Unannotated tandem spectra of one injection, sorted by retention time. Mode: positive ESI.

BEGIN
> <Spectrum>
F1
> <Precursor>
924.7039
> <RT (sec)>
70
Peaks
115.033 <5>
175.117 <6>
307.092 <5>
621.725 <5>
694.399 <5>
702.258 <6>
738.844 <5>
837.467 <4>
900.796 <5>
922.010 <100>
922.192 <10>
922.414 <4>
922.776 <4>
923.008 <41>
END

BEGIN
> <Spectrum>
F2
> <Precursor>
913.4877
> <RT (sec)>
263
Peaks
121.089 <17>
229.157 <20>
247.124 <27>
342.208 <21>
344.181 <100>
345.186 <18>
439.219 <21>
455.719 <15>
457.229 <73>
458.232 <34>
459.236 <25>
542.317 <38>
570.312 <31>
820.584 <16>
END

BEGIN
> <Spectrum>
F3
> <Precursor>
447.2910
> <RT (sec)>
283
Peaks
109.070 <16>
123.116 <15>
149.017 <13>
157.989 <12>
160.968 <15>
165.008 <14>
188.962 <12>
231.214 <12>
249.853 <16>
286.914 <15>
332.222 <13>
349.191 <12>
405.938 <13>
447.292 <100>
END

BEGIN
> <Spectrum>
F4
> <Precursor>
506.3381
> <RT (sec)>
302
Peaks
158.927 <25>
167.068 <26>
177.088 <19>
229.991 <23>
230.061 <23>
240.026 <18>
278.999 <21>
308.864 <18>
371.285 <20>
377.115 <20>
390.908 <25>
432.165 <19>
448.975 <19>
506.336 <100>
END

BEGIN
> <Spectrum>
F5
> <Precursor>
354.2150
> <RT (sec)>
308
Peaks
59.067 <7>
131.002 <7>
135.010 <7>
157.103 <9>
199.107 <7>
217.162 <24>
229.205 <7>
233.191 <100>
234.193 <11>
235.196 <13>
238.912 <8>
241.840 <8>
314.208 <9>
352.292 <7>
END

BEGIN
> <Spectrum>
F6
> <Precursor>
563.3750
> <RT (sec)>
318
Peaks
121.032 <8>
164.932 <11>
165.006 <9>
221.019 <8>
237.130 <8>
312.709 <8>
317.019 <7>
375.881 <11>
378.259 <11>
392.884 <7>
448.019 <10>
468.930 <7>
553.068 <11>
563.372 <100>
END

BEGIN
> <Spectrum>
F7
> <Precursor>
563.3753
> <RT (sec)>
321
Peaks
140.082 <8>
149.015 <8>
159.007 <17>
197.103 <9>
231.891 <10>
269.946 <10>
274.251 <8>
280.905 <8>
295.168 <8>
339.057 <11>
352.997 <10>
370.141 <9>
452.207 <9>
563.377 <100>
END

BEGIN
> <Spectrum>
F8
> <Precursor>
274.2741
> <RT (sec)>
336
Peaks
74.929 <10>
83.025 <15>
88.075 <9>
102.097 <13>
103.054 <15>
106.084 <13>
132.927 <10>
147.044 <17>
212.236 <13>
218.996 <11>
247.080 <11>
252.917 <13>
256.263 <18>
274.272 <100>
END

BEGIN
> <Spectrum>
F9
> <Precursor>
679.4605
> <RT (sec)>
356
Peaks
105.049 <9>
115.077 <10>
124.013 <11>
197.145 <9>
268.120 <8>
312.052 <10>
325.172 <8>
340.145 <10>
355.155 <9>
377.065 <9>
450.725 <10>
477.974 <8>
545.033 <8>
679.460 <100>
END

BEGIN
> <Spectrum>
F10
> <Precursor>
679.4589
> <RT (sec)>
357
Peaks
99.983 <11>
120.028 <10>
169.018 <11>
213.085 <11>
274.070 <10>
303.096 <14>
348.978 <10>
389.228 <10>
413.187 <10>
422.214 <10>
491.105 <12>
526.007 <10>
561.189 <9>
679.459 <100>
END

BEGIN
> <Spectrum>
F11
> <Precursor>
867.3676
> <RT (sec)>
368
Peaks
115.962 <17>
186.870 <7>
432.711 <7>
438.191 <6>
447.103 <7>
453.167 <100>
454.166 <25>
455.168 <19>
456.173 <7>
458.847 <6>
529.245 <6>
610.015 <7>
650.528 <7>
806.010 <6>
END

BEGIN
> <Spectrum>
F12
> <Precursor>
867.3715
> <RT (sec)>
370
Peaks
437.193 <4>
453.168 <100>
454.171 <34>
455.161 <11>
456.165 <3>
END

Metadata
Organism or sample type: Mus musculus
Mass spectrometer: maXis
Study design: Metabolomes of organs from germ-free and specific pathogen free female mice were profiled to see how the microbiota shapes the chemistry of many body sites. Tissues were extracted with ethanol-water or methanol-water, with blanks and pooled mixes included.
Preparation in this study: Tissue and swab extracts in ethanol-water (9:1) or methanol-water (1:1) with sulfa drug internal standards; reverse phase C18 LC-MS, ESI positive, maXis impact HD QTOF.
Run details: health: healthy; extract: methanol-water (1:1); genotype: specific pathogen free; sex: female; method: extraction methanol-water (1:1); C18 positive ESI
Title: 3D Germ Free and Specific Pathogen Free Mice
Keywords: mouse
